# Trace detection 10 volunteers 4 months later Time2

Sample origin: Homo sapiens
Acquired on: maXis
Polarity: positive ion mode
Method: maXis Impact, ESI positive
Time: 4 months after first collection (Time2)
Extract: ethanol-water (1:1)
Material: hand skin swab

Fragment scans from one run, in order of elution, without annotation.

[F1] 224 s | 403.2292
138.052 (96), 144.075 (106), 152.061 (100), 161.094 (103), 185.123 (99), 331.207 (494), 349.741 (106), 351.854 (106), 357.112 (122), 403.232 (999)

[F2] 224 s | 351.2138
195.108 (43), 291.108 (38), 307.128 (34), 307.184 (45), 318.941 (44), 319.126 (36), 333.197 (51), 334.213 (51), 349.193 (94), 351.215 (999)

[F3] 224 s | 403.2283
118.053 (148), 166.061 (91), 167.072 (102), 331.209 (408), 332.215 (114), 356.168 (101), 385.098 (107), 388.240 (94), 401.216 (103), 403.230 (999)

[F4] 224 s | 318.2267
97.068 (647), 97.099 (590), 102.000 (657), 111.079 (638), 127.112 (590), 139.055 (619), 178.195 (676), 187.105 (619), 225.201 (695), 300.216 (999)

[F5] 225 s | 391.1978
111.043 (603), 149.017 (375), 185.084 (529), 227.129 (682), 245.140 (999), 333.171 (391), 355.231 (412), 373.182 (539), 375.172 (513), 389.247 (508)

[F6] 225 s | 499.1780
120.080 (628), 187.133 (681), 366.252 (645), 441.157 (813), 446.947 (672), 481.267 (636), 487.790 (628), 497.257 (725), 497.336 (999), 499.185 (813)

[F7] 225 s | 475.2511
129.094 (26), 143.071 (25), 171.099 (34), 192.090 (26), 227.128 (35), 429.139 (34), 451.224 (26), 473.221 (67), 473.266 (35), 475.253 (999)

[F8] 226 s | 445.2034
125.061 (145), 226.143 (152), 278.141 (147), 340.241 (143), 386.693 (152), 397.086 (156), 418.245 (139), 422.955 (145), 443.277 (175), 445.203 (999)

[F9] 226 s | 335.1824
207.119 (148), 209.158 (148), 229.061 (150), 258.061 (153), 260.103 (153), 279.148 (132), 300.082 (139), 319.183 (157), 319.215 (135), 335.184 (999)

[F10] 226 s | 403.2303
127.076 (209), 163.117 (212), 172.056 (215), 175.095 (240), 185.018 (215), 252.086 (222), 331.211 (417), 387.237 (233), 401.221 (383), 403.228 (999)

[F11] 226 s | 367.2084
117.056 (293), 208.151 (293), 211.088 (297), 227.137 (293), 331.687 (306), 357.105 (338), 359.202 (306), 365.153 (410), 365.193 (837), 367.212 (999)

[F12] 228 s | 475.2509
123.079 (250), 228.838 (261), 277.152 (273), 305.105 (265), 331.138 (336), 389.253 (258), 431.100 (507), 447.150 (265), 461.268 (258), 475.250 (999)

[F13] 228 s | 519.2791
241.082 (54), 301.075 (55), 370.159 (41), 399.269 (53), 450.053 (44), 472.284 (42), 484.301 (47), 517.290 (45), 517.736 (42), 519.278 (999)

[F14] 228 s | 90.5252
79.016 (999), 87.000 (360), 88.024 (647), 89.005 (48)

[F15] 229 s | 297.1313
97.099 (403), 103.074 (239), 173.094 (235), 181.089 (277), 211.057 (247), 239.236 (266), 254.080 (292), 266.184 (262), 275.083 (422), 297.133 (999)

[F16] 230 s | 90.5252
79.016 (999), 79.105 (79), 83.997 (305), 88.007 (300), 88.023 (866), 88.059 (89)

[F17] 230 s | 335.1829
86.098 (77), 176.055 (72), 206.101 (112), 219.094 (76), 257.138 (89), 275.198 (74), 282.158 (74), 296.110 (79), 297.124 (74), 335.183 (999)

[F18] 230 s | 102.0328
79.018 (364), 79.913 (102), 87.998 (348), 88.023 (999), 90.881 (82), 91.077 (102), 97.027 (569), 102.034 (246)

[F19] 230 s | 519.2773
103.072 (235), 137.058 (194), 237.088 (206), 311.156 (220), 407.219 (203), 425.135 (197), 517.282 (297), 517.697 (212), 517.752 (200), 519.282 (999)

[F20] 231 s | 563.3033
277.186 (50), 324.191 (52), 393.198 (66), 437.177 (92), 498.467 (49), 516.540 (50), 519.004 (50), 561.242 (65), 561.339 (56), 563.302 (999)

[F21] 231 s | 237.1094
117.975 (173), 121.100 (165), 140.967 (200), 177.102 (162), 191.079 (191), 195.092 (253), 199.056 (220), 214.085 (191), 216.108 (176), 237.110 (999)

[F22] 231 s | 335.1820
107.097 (94), 123.054 (98), 137.055 (101), 177.100 (91), 184.072 (101), 230.089 (98), 265.133 (95), 309.953 (95), 319.185 (118), 335.184 (999)

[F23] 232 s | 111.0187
79.018 (405), 88.020 (999), 91.022 (558), 92.101 (398), 98.017 (709), 100.013 (550), 101.009 (463), 102.032 (456), 109.016 (601), 111.018 (485)

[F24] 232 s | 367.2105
102.058 (297), 171.034 (325), 214.094 (292), 220.020 (302), 293.202 (311), 295.152 (316), 318.153 (316), 365.190 (523), 365.218 (438), 367.212 (999)

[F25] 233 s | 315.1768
126.042 (186), 149.061 (169), 178.100 (191), 229.100 (148), 234.092 (160), 243.198 (140), 252.162 (196), 254.134 (157), 257.148 (150), 315.180 (999)

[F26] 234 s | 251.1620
99.041 (106), 173.138 (88), 198.097 (95), 203.030 (98), 219.150 (92), 228.102 (98), 242.085 (110), 243.139 (95), 247.008 (91), 251.164 (999)

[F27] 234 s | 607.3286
243.176 (75), 321.170 (92), 426.478 (74), 484.880 (71), 519.279 (80), 540.605 (73), 565.659 (87), 605.180 (80), 605.501 (79), 607.330 (999)

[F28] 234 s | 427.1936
147.081 (124), 157.106 (161), 167.111 (124), 197.081 (212), 373.817 (129), 409.222 (129), 424.962 (159), 425.209 (524), 425.248 (382), 427.195 (999)

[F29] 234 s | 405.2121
157.089 (452), 213.112 (999), 228.127 (399), 231.123 (600), 271.215 (300), 343.214 (304), 369.195 (369), 387.197 (528), 388.203 (425), 403.253 (391)

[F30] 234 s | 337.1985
118.051 (145), 120.080 (153), 173.175 (142), 233.167 (138), 283.695 (138), 285.189 (140), 327.086 (162), 335.183 (278), 335.213 (243), 337.202 (999)

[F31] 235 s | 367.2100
94.048 (756), 103.041 (669), 137.097 (556), 275.195 (999), 297.056 (608), 320.971 (591), 321.177 (591), 365.135 (573), 365.195 (825), 365.229 (721)

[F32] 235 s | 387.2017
125.061 (481), 161.062 (556), 186.111 (473), 219.088 (548), 244.034 (518), 254.144 (488), 260.086 (511), 284.256 (999), 315.132 (481), 387.203 (834)

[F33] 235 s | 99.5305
87.002 (303), 88.020 (786), 89.000 (640), 97.012 (999)

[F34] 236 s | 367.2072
213.039 (479), 213.111 (325), 231.141 (305), 242.094 (260), 267.158 (288), 280.059 (296), 345.141 (487), 365.177 (296), 365.219 (329), 367.211 (999)

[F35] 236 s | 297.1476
119.093 (626), 133.068 (760), 175.071 (522), 193.060 (552), 209.103 (731), 237.090 (679), 244.089 (589), 257.093 (537), 295.153 (850), 297.146 (999)

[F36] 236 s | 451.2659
93.069 (229), 249.109 (229), 251.159 (482), 261.194 (257), 262.131 (233), 431.227 (325), 434.255 (240), 449.247 (616), 449.295 (233), 451.264 (999)

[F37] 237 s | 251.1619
151.108 (152), 171.086 (100), 175.085 (92), 178.123 (91), 210.166 (102), 227.909 (102), 233.150 (237), 243.157 (106), 244.099 (100), 251.162 (999)

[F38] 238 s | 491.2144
157.086 (280), 213.113 (999), 231.121 (408), 291.209 (274), 318.131 (286), 341.172 (324), 345.152 (591), 359.174 (862), 360.171 (563), 429.244 (314)

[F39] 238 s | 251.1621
79.061 (224), 151.113 (213), 176.110 (174), 194.081 (190), 199.143 (154), 203.066 (174), 220.084 (213), 221.066 (151), 235.146 (145), 251.162 (999)

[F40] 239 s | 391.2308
111.078 (373), 129.094 (230), 139.081 (228), 171.103 (268), 231.117 (350), 245.140 (403), 246.149 (238), 355.216 (203), 373.221 (999), 374.228 (356)

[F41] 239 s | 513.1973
125.101 (239), 147.120 (239), 210.091 (245), 367.124 (249), 452.196 (245), 471.225 (242), 497.244 (426), 510.410 (256), 511.187 (665), 513.196 (999)

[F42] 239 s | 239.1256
88.953 (40), 95.084 (40), 105.034 (96), 107.086 (45), 163.076 (289), 164.038 (51), 195.098 (81), 196.202 (46), 201.114 (55), 239.125 (999)

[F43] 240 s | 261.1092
117.073 (566), 156.979 (488), 161.011 (621), 170.065 (621), 192.090 (644), 197.045 (666), 200.173 (999), 204.097 (677), 231.096 (721), 240.122 (755)

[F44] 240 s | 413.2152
123.043 (196), 135.075 (130), 143.071 (128), 191.109 (159), 221.119 (151), 294.332 (149), 296.117 (142), 369.110 (130), 411.218 (134), 413.214 (999)

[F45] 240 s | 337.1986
165.093 (103), 167.105 (148), 215.088 (127), 224.118 (107), 225.037 (98), 231.135 (103), 280.249 (115), 287.141 (96), 335.139 (114), 337.199 (999)

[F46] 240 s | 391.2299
149.024 (883), 152.110 (424), 217.148 (604), 231.120 (540), 245.141 (999), 291.114 (505), 345.123 (500), 355.216 (453), 373.227 (859), 389.195 (447)

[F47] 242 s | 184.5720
109.879 (291), 117.984 (413), 131.040 (352), 144.099 (305), 163.119 (999), 164.056 (300), 167.099 (295), 173.064 (572), 181.123 (483), 182.071 (624)

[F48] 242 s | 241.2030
123.115 (214), 124.118 (79), 125.098 (76), 170.119 (78), 181.154 (76), 190.041 (76), 195.097 (78), 203.029 (78), 231.093 (77), 241.203 (999)

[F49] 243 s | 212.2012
125.985 (117), 141.104 (67), 149.057 (70), 152.073 (71), 155.139 (115), 171.024 (76), 175.153 (70), 180.068 (73), 181.132 (82), 212.201 (999)

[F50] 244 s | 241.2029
123.117 (323), 126.039 (238), 149.025 (202), 158.068 (248), 163.077 (428), 196.060 (206), 210.100 (199), 211.119 (349), 223.137 (219), 241.201 (999)

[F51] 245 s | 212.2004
84.957 (240), 125.983 (519), 128.079 (217), 131.936 (233), 143.993 (217), 167.100 (233), 191.049 (225), 192.074 (420), 200.094 (221), 212.199 (999)

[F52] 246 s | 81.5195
79.018 (999)

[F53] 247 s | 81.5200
79.019 (999), 79.516 (416)

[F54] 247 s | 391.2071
116.044 (431), 119.087 (475), 132.060 (400), 138.132 (400), 149.023 (425), 197.115 (412), 230.080 (425), 335.187 (462), 372.271 (450), 391.210 (999)

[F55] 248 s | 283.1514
167.055 (268), 175.040 (238), 184.988 (268), 203.146 (260), 214.079 (226), 221.152 (241), 225.111 (234), 237.156 (264), 267.169 (226), 283.151 (999)

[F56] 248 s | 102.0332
79.016 (505), 80.019 (137), 82.019 (137), 84.961 (91), 88.022 (999), 91.027 (200), 92.126 (57), 97.031 (145), 97.072 (135), 99.974 (91)

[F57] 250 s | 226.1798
85.104 (538), 125.094 (589), 168.173 (529), 170.081 (572), 194.102 (999), 195.078 (615), 213.105 (563), 214.088 (546), 223.086 (640), 226.179 (666)

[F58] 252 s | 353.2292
165.093 (74), 259.056 (73), 262.225 (73), 272.103 (86), 294.137 (79), 336.220 (95), 342.665 (79), 349.432 (80), 351.215 (153), 353.230 (999)

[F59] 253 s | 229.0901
91.065 (339), 97.988 (378), 109.100 (372), 119.959 (361), 176.079 (361), 198.129 (395), 206.936 (412), 217.092 (384), 218.096 (429), 229.089 (999)

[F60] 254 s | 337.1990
109.102 (164), 123.114 (223), 202.165 (164), 221.087 (164), 227.096 (220), 248.073 (195), 317.067 (169), 319.158 (174), 335.211 (215), 337.198 (999)

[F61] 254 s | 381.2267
173.099 (361), 197.020 (361), 231.190 (379), 309.109 (355), 361.094 (470), 361.147 (379), 379.173 (457), 379.206 (764), 379.248 (439), 381.223 (999)

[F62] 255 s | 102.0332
79.017 (600), 84.071 (94), 84.957 (116), 87.945 (71), 88.023 (999), 88.104 (43), 97.030 (171), 100.033 (63)

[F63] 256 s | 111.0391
79.020 (623), 87.000 (461), 88.021 (777), 89.001 (598), 98.005 (521), 98.023 (580), 98.959 (376), 100.012 (999), 106.034 (589), 111.035 (418)

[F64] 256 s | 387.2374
100.083 (403), 115.111 (445), 177.066 (391), 195.050 (451), 215.120 (403), 255.172 (397), 267.240 (391), 354.266 (548), 385.200 (704), 387.236 (999)

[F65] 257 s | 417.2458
167.077 (470), 168.108 (374), 181.057 (588), 218.934 (353), 259.098 (449), 273.162 (449), 314.083 (433), 415.215 (460), 415.274 (700), 417.241 (999)

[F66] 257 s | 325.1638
97.064 (367), 192.098 (372), 214.913 (384), 217.089 (367), 262.102 (339), 265.139 (350), 291.199 (440), 306.138 (350), 309.180 (367), 325.161 (999)

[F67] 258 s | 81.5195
79.016 (999), 79.307 (228)

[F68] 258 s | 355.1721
137.097 (340), 154.090 (300), 335.150 (300), 336.044 (331), 346.100 (403), 346.692 (367), 353.080 (296), 353.191 (394), 353.234 (466), 355.174 (999)

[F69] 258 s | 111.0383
79.018 (381), 82.020 (437), 84.985 (527), 87.006 (548), 88.023 (520), 91.028 (513), 91.905 (312), 97.005 (472), 100.013 (493), 109.019 (999)

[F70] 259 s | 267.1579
81.079 (223), 111.052 (227), 196.113 (266), 198.969 (343), 205.088 (261), 211.065 (296), 239.167 (240), 258.084 (236), 262.976 (219), 267.157 (999)

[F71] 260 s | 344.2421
123.086 (694), 129.056 (704), 137.093 (725), 165.095 (673), 251.202 (883), 308.219 (673), 310.242 (841), 317.145 (694), 325.192 (725), 327.226 (999)

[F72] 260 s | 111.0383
82.024 (408), 88.022 (357), 91.026 (510), 97.007 (408), 97.029 (438), 99.025 (372), 100.011 (627), 102.032 (350), 109.015 (999), 109.046 (496)

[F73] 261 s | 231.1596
93.072 (185), 131.087 (179), 149.134 (354), 159.119 (185), 167.142 (310), 177.124 (329), 206.939 (660), 208.933 (303), 213.156 (999), 231.161 (734)

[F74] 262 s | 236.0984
107.082 (370), 125.095 (352), 147.115 (265), 160.056 (224), 165.026 (246), 209.047 (246), 217.142 (280), 227.063 (261), 228.068 (237), 236.098 (999)

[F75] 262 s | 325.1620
145.052 (201), 160.121 (210), 235.147 (187), 269.075 (184), 276.147 (190), 294.168 (181), 309.164 (192), 323.182 (178), 323.226 (178), 325.159 (999)

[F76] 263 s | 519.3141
146.093 (104), 279.224 (112), 287.168 (103), 447.291 (436), 448.299 (121), 471.216 (122), 501.667 (117), 517.276 (175), 517.308 (218), 519.314 (999)

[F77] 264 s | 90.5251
79.017 (319), 88.003 (278), 88.024 (999)

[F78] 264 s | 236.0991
98.975 (187), 112.994 (208), 146.031 (184), 183.025 (193), 196.119 (190), 209.049 (495), 224.094 (187), 227.065 (447), 231.054 (190), 236.102 (999)

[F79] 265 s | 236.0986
125.095 (200), 160.056 (82), 165.065 (93), 172.082 (87), 189.113 (101), 209.048 (128), 212.092 (86), 227.059 (178), 227.225 (86), 236.099 (999)

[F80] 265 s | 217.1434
107.084 (286), 109.100 (310), 125.094 (475), 135.078 (407), 160.051 (296), 171.136 (310), 179.062 (271), 190.117 (344), 199.131 (999), 217.146 (979)

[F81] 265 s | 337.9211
167.119 (828), 201.058 (959), 203.044 (907), 209.149 (894), 271.096 (933), 273.079 (802), 298.684 (907), 322.155 (999), 336.187 (920), 337.921 (986)

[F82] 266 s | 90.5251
79.018 (673), 79.998 (310), 88.022 (999)

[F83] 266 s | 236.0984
147.117 (155), 170.070 (189), 171.096 (163), 191.148 (158), 197.921 (148), 219.134 (166), 222.109 (163), 226.134 (191), 227.059 (255), 236.099 (999)

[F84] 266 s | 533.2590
157.085 (347), 213.112 (796), 214.114 (325), 231.124 (280), 359.170 (999), 369.191 (610), 387.203 (915), 515.247 (471), 516.255 (280), 531.341 (342)

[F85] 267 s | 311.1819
97.064 (298), 121.102 (293), 195.136 (504), 217.116 (302), 245.070 (344), 263.121 (293), 275.202 (687), 277.067 (298), 293.208 (284), 311.183 (999)

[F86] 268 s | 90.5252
79.016 (999), 79.155 (92), 79.515 (175), 88.002 (175), 88.024 (534), 90.524 (635)

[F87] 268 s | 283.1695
107.049 (999), 108.050 (126), 120.038 (132), 157.071 (128), 182.079 (142), 189.127 (380), 190.132 (126), 261.143 (126), 267.139 (126), 283.173 (713)

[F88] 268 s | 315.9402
127.007 (674), 159.982 (720), 169.979 (447), 191.952 (414), 206.942 (891), 207.948 (999), 209.947 (625), 267.969 (541), 269.968 (444), 315.939 (666)

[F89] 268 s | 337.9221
108.094 (232), 186.064 (188), 203.958 (229), 236.173 (181), 276.219 (188), 296.250 (197), 307.146 (188), 328.094 (200), 336.212 (194), 337.926 (999)

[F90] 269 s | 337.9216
123.116 (151), 129.067 (144), 171.164 (181), 239.137 (158), 273.217 (139), 319.219 (155), 321.241 (148), 331.180 (141), 336.178 (206), 337.920 (999)

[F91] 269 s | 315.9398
127.007 (310), 159.982 (532), 190.946 (248), 191.953 (289), 206.942 (999), 207.948 (521), 209.951 (296), 217.944 (308), 267.973 (268), 315.942 (412)

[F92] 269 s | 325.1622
141.024 (171), 154.127 (169), 225.219 (142), 262.924 (155), 275.132 (185), 283.152 (150), 285.275 (214), 294.120 (161), 323.170 (270), 325.164 (999)

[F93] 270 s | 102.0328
79.016 (781), 84.959 (221), 88.022 (999), 90.016 (102), 91.029 (47), 97.027 (635), 97.111 (71), 99.019 (57)

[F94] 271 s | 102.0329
79.016 (999), 80.019 (130), 81.946 (55), 84.933 (89), 84.957 (190), 88.022 (927), 91.025 (164), 97.028 (158), 100.031 (190), 102.032 (92)

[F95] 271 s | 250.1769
117.037 (214), 143.047 (187), 149.064 (180), 181.079 (225), 208.085 (232), 210.088 (214), 226.817 (187), 241.160 (200), 243.095 (187), 250.177 (999)

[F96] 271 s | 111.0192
79.018 (550), 79.996 (521), 88.019 (492), 88.104 (362), 91.026 (449), 97.027 (833), 99.012 (398), 100.011 (999), 106.016 (442), 109.019 (608)

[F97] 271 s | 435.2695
189.112 (245), 208.149 (265), 227.124 (406), 237.113 (271), 245.136 (298), 339.152 (215), 415.224 (298), 416.224 (221), 433.248 (667), 435.274 (999)

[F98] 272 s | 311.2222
129.069 (636), 171.099 (572), 184.061 (563), 229.079 (554), 231.126 (563), 256.120 (581), 268.152 (736), 273.125 (999), 293.138 (590), 301.735 (618)

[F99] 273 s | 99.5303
78.997 (248), 79.015 (217), 88.024 (999), 96.008 (519), 97.008 (279), 97.030 (287), 98.003 (244)

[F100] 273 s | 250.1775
91.052 (156), 149.057 (145), 169.114 (135), 205.094 (137), 211.059 (162), 217.074 (172), 217.116 (135), 228.098 (148), 236.987 (140), 250.176 (999)

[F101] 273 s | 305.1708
122.096 (770), 137.058 (797), 201.075 (729), 220.096 (999), 220.132 (797), 274.117 (797), 276.100 (878), 283.128 (797), 289.175 (797), 292.113 (770)

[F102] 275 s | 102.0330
79.016 (999), 88.022 (686), 91.025 (115), 97.027 (513), 99.882 (47), 100.035 (121)

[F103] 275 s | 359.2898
160.097 (999), 187.059 (175), 193.126 (155), 224.196 (160), 229.082 (182), 241.055 (170), 292.072 (163), 301.089 (146), 340.210 (272), 357.221 (172)

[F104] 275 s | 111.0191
79.018 (415), 83.937 (383), 88.003 (402), 88.020 (396), 90.963 (324), 97.009 (370), 97.027 (999), 100.009 (344), 100.026 (454), 102.036 (370)

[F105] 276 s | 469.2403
145.104 (210), 169.103 (213), 249.184 (204), 281.143 (270), 307.948 (216), 397.241 (210), 440.241 (226), 467.209 (264), 467.239 (480), 469.240 (999)

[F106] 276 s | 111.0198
88.026 (884), 97.007 (743), 97.029 (858), 100.013 (781), 100.032 (807), 101.885 (230), 102.036 (833), 106.033 (730), 109.023 (999)

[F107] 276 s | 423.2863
117.099 (127), 123.043 (94), 163.074 (90), 166.076 (95), 171.011 (87), 183.174 (105), 240.232 (999), 241.235 (350), 421.265 (171), 423.289 (476)

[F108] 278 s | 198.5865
144.063 (182), 153.125 (382), 159.044 (165), 163.109 (167), 166.056 (172), 175.064 (165), 178.076 (347), 185.015 (752), 187.078 (477), 196.087 (999)

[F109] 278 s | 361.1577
111.046 (177), 221.042 (274), 256.226 (236), 297.143 (186), 299.178 (217), 341.153 (208), 343.146 (338), 359.174 (376), 359.220 (170), 361.157 (999)

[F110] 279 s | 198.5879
93.067 (161), 105.045 (156), 159.042 (184), 167.002 (297), 168.052 (245), 174.093 (152), 175.082 (154), 185.013 (580), 187.078 (999), 196.084 (979)

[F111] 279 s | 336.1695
129.053 (897), 153.126 (558), 171.139 (999), 203.024 (598), 245.104 (590), 281.169 (700), 299.186 (952), 306.121 (574), 314.048 (551), 334.160 (566)

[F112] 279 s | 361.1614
101.057 (450), 160.107 (304), 226.210 (296), 256.226 (450), 338.727 (304), 343.212 (312), 354.165 (261), 359.179 (308), 359.221 (253), 361.160 (999)

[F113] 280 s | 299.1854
111.041 (383), 129.055 (683), 135.117 (999), 141.014 (299), 213.105 (303), 226.207 (397), 257.250 (674), 281.180 (370), 288.191 (330), 289.137 (303)

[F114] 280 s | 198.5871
95.086 (694), 102.056 (500), 150.089 (601), 166.058 (500), 175.063 (527), 176.976 (555), 180.947 (675), 185.013 (888), 196.085 (999), 196.183 (527)

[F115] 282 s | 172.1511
114.091 (120), 122.089 (112), 128.106 (267), 129.110 (62), 142.125 (128), 154.128 (57), 160.073 (55), 168.138 (88), 170.149 (57), 172.150 (999)

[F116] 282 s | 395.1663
211.058 (275), 238.149 (253), 288.217 (249), 359.236 (249), 365.272 (410), 365.452 (279), 367.681 (284), 373.155 (353), 393.230 (375), 395.167 (999)

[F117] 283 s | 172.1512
113.131 (49), 115.090 (98), 128.107 (224), 129.108 (108), 132.008 (54), 140.106 (53), 142.122 (77), 156.146 (73), 170.137 (57), 172.151 (999)

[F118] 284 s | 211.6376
143.995 (236), 147.114 (186), 165.132 (142), 172.147 (160), 188.095 (164), 191.124 (509), 200.130 (949), 200.220 (149), 201.143 (234), 209.133 (999)
